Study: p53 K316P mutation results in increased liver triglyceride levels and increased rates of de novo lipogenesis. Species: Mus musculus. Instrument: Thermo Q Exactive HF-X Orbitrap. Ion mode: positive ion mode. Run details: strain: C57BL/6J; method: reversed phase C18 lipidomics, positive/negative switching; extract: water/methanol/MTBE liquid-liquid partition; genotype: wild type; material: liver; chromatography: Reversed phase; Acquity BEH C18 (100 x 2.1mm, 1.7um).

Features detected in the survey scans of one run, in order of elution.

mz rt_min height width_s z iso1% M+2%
818.5872 7.22 6.0e5 18 1 47 -
385.2741 7.24 1.4e7 11 1 26 4
889.4998 7.24 5.4e6 11 1 55 17
884.5447 7.24 3.7e6 11 1 58 21
867.5179 7.24 3.6e6 11 1 57 16
911.4819 7.24 3.0e6 11 1 50 14
798.5644 7.24 1.8e6 14 1 51 -
905.4718 7.24 7.8e5 8 1 59 26
849.5077 7.24 7.0e5 11 - - -
695.5042 7.24 4.8e5 9 1 51 -
780.5546 7.27 1.4e6 18 1 47 -
816.5751 7.27 1.3e6 15 1 50 -
840.5752 7.27 8.1e5 12 1 57 -
927.4562 7.27 5.7e5 8 1 59 35
932.7506 7.27 3.9e5 19 1 53 -
842.5889 7.29 4.5e5 19 1 64 -
590.4755 7.31 5.7e5 15 - - -
774.5642 7.34 2.8e6 23 - - -
441.2978 7.34 2.0e6 92 1 26 -
326.3782 7.34 1.8e6 15 1 25 -
616.4908 7.34 1.5e6 23 1 35 -
493.3502 7.34 1.2e6 19 1 31 -
804.5548 7.34 7.7e5 11 1 49 -
266.1728 7.34 7.0e5 11 - - -
531.2578 7.34 6.0e5 11 - - -
487.2314 7.34 5.6e5 10 1 31 -
776.5734 7.34 5.6e5 34 - - -
419.3155 7.34 4.9e5 49 1 29 -
572.4660 7.34 4.8e5 31 - - -
429.3190 7.34 4.6e5 14 - - -
575.2842 7.34 4.2e5 11 - - -
443.2052 7.34 4.0e5 10 - - -
338.3418 7.36 1.4e7 12 1 22 3
606.4492 7.36 1.6e6 10 1 37 -
675.6765 7.36 1.3e6 10 1 45 -
321.3153 7.36 1.0e6 12 1 18 -
360.3238 7.36 9.0e5 10 1 26 -
327.2532 7.36 8.3e5 20 1 24 -
344.3500 7.36 5.1e5 10 - - -
437.1938 7.36 4.8e5 11 - - -
801.5849 7.36 4.4e5 9 - - -
619.3106 7.36 4.4e5 29 - - -
488.3950 7.36 4.2e5 19 - - -
370.4045 7.38 4.3e6 9 1 29 3
580.4340 7.40 4.7e6 9 1 34 8
568.4274 7.40 6.2e5 9 1 45 -
815.4838 7.45 4.6e5 11 - - -
311.2581 7.45 4.1e5 12 - - -
772.5493 7.47 1.5e6 11 1 50 -
425.3603 7.47 4.8e5 11 1 30 -
312.3261 7.49 3.2e6 15 1 19 -
361.2737 7.49 1.1e6 11 1 24 -
865.4990 7.49 1.0e6 11 1 51 -
887.4815 7.49 6.8e5 9 1 44 -
843.5173 7.49 6.6e5 9 1 49 -
860.5451 7.49 5.7e5 9 1 68 -
750.5073 7.54 4.5e5 10 1 61 -
898.7848 7.56 1.7e7 6 1 63 -
575.5037 7.56 1.4e7 6 1 41 -
900.7995 7.56 1.3e7 6 1 56 -
896.7698 7.56 1.3e7 6 1 63 -
601.5193 7.56 1.2e7 6 1 40 -
577.5192 7.56 8.9e6 6 1 40 -
599.5047 7.56 8.8e6 6 1 40 -
922.7841 7.56 7.6e6 6 1 58 -
920.7697 7.56 7.4e6 6 1 64 -
870.7551 7.56 7.3e6 6 1 55 -
603.5348 7.56 5.3e6 6 1 44 -
848.7693 7.56 5.1e6 6 1 59 -
879.7408 7.56 4.8e6 6 1 53 -
822.5649 7.56 4.7e6 11 1 52 -
924.7991 7.56 4.6e6 7 1 56 -
894.7540 7.56 3.9e6 6 - - -
877.7254 7.56 3.8e6 6 1 65 -
846.7544 7.56 3.3e6 6 1 61 -
946.7838 7.56 3.0e6 7 - - -
881.7552 7.56 2.4e6 6 1 57 -
903.7419 7.56 2.3e6 6 1 58 -
573.4882 7.56 2.2e6 6 - - -
855.7432 7.56 2.1e6 7 1 55 -
944.7693 7.56 2.0e6 10 - - -
905.7558 7.56 1.8e6 6 - - -
901.7277 7.56 1.6e6 6 1 52 -
597.4880 7.56 1.5e6 6 - - -
893.6984 7.56 1.4e6 8 - - -
853.7272 7.56 1.4e6 6 - - -
551.5040 7.56 1.3e6 6 - - -
895.7140 7.56 1.3e6 7 - - -
605.5493 7.56 1.0e6 8 - - -
927.7418 7.56 1.0e6 6 - - -
604.6028 7.56 9.6e5 82 1 39 -
627.5344 7.56 9.3e5 6 - - -
623.5038 7.56 8.8e5 8 - - -
387.2903 7.56 8.7e5 10 1 22 -
549.4880 7.56 8.6e5 8 - - -
625.5184 7.56 8.2e5 8 - - -
929.7555 7.56 8.2e5 6 - - -
632.6343 7.56 7.6e5 7 1 48 -
630.6186 7.56 7.5e5 14 1 45 -
942.7522 7.56 6.1e5 6 - - -
891.5152 7.56 5.2e5 8 1 49 -
886.5588 7.56 4.5e5 10 - - -
890.7775 7.56 4.3e5 7 - - -
663.4531 7.56 4.2e5 219 - - -
648.5078 7.56 4.1e5 11 - - -
826.5389 7.58 1.7e6 10 1 58 -
726.6118 7.63 1.1e6 13 1 47 -
480.2784 7.63 4.6e5 10 - - -
385.2738 7.65 6.4e6 13 1 27 -
337.2737 7.65 6.0e6 11 1 23 -
841.4993 7.65 5.4e6 10 1 50 14
836.5442 7.65 3.1e6 11 1 52 17
863.4813 7.65 3.0e6 10 1 52 -
819.5174 7.65 2.8e6 11 1 45 13
647.5043 7.65 8.7e5 13 - - -
857.4712 7.65 8.1e5 10 1 38 -
801.5051 7.65 5.7e5 10 - - -
879.4550 7.65 5.3e5 10 1 53 -
724.5969 7.65 4.7e5 17 1 42 -
740.6278 7.68 1.6e6 18 1 43 -
488.4463 7.68 4.4e5 10 - - -
929.4466 7.70 2.4e6 8 1 71 31
770.6394 7.70 9.1e5 28 1 51 -
738.6118 7.70 7.0e5 22 1 55 -
326.3418 7.70 5.0e5 11 - - -
754.6430 7.75 3.7e6 13 1 45 10
435.3948 7.75 1.4e6 24 1 30 -
752.6276 7.77 1.5e6 14 1 52 -
455.3134 7.77 7.3e5 102 - - -
816.5742 7.77 5.5e5 10 - - -
780.5170 7.82 1.0e6 8 1 51 -
784.4910 7.82 6.6e5 11 1 48 -
805.5558 7.82 5.1e5 13 - - -
726.5046 7.84 7.6e5 8 1 46 -
781.5566 7.84 7.6e5 11 - - -
768.6589 7.84 5.9e5 20 1 50 -
604.4609 7.84 4.6e5 11 - - -
798.5641 7.86 3.1e6 10 1 49 -
387.2895 7.86 1.3e6 10 1 24 -
820.5500 7.86 4.9e5 14 1 49 -
869.5326 7.86 4.8e5 8 - - -
361.2737 7.88 1.0e6 20 1 22 -
891.5140 7.88 7.7e5 8 1 63 -
776.5763 7.88 7.5e5 22 1 45 -
886.5586 7.88 5.5e5 10 1 56 -
913.4965 7.88 4.8e5 8 1 48 -
812.5440 7.88 4.7e5 11 1 47 -
795.5163 7.88 4.7e5 9 - - -
867.5142 7.88 4.0e5 10 1 51 -
670.4684 7.88 3.9e5 7 - - -
852.5538 7.91 7.5e6 10 1 54 18
817.4993 7.91 1.1e6 10 1 44 -
653.4411 7.91 1.0e6 10 1 54 -
874.5357 7.91 7.0e5 8 1 63 -
839.4810 7.91 6.1e5 11 1 59 -
740.5470 7.91 5.4e5 9 1 52 -
363.2894 7.91 4.5e5 10 - - -
776.5233 7.93 8.0e5 17 1 52 -
592.4697 7.96 5.3e5 7 - - -
606.4765 7.98 1.2e6 10 1 40 -
594.4495 7.98 1.0e6 8 1 35 -
762.5064 7.98 3.8e5 15 - - -
802.5383 8.00 5.0e6 28 1 48 -
548.4652 8.00 2.3e6 10 1 40 8
774.5639 8.00 2.1e6 22 1 48 -
508.4729 8.00 1.0e6 10 1 40 -
566.4548 8.00 9.3e5 10 1 35 -
329.1673 8.00 8.3e5 85 - - -
702.5066 8.03 1.2e6 10 1 66 23
337.2736 8.05 3.9e6 11 1 24 -
780.5462 8.05 2.6e6 8 - - -
488.4463 8.05 5.0e5 8 - - -
534.4884 8.07 4.3e6 10 1 38 7
793.4994 8.07 1.7e6 8 1 45 -
590.4546 8.07 1.2e6 11 1 38 -
815.4811 8.07 1.2e6 8 1 59 -
771.5168 8.07 6.7e5 8 - - -
788.5456 8.07 4.3e5 8 - - -
574.4808 8.09 8.6e6 11 1 33 7
856.5129 8.09 2.0e6 13 1 53 19
784.5851 8.09 1.2e6 8 1 41 -
878.4964 8.09 5.9e5 9 - - -
671.5034 8.12 1.0e6 11 1 42 -
867.5119 8.12 5.9e5 16 - - -
850.5360 8.14 4.4e6 13 1 58 -
800.5793 8.14 2.8e6 10 1 49 -
752.5226 8.17 3.8e6 10 1 47 -
430.3801 8.17 1.7e6 9 1 39 -
429.3729 8.17 1.3e6 9 - - -
469.3291 8.17 1.1e6 50 1 34 -
810.5076 8.17 9.9e5 9 1 50 -
512.4676 8.17 7.1e5 9 1 30 -
469.3659 8.17 6.6e5 9 1 46 -
893.5304 8.17 4.7e5 7 - - -
725.5328 8.17 3.9e5 6 - - -
790.7150 8.19 4.3e5 9 - - -
754.6436 8.22 2.2e6 10 1 46 12
826.5946 8.22 1.5e6 9 1 45 -
598.4915 8.22 8.6e5 12 - - -
808.5844 8.22 7.4e5 13 1 66 -
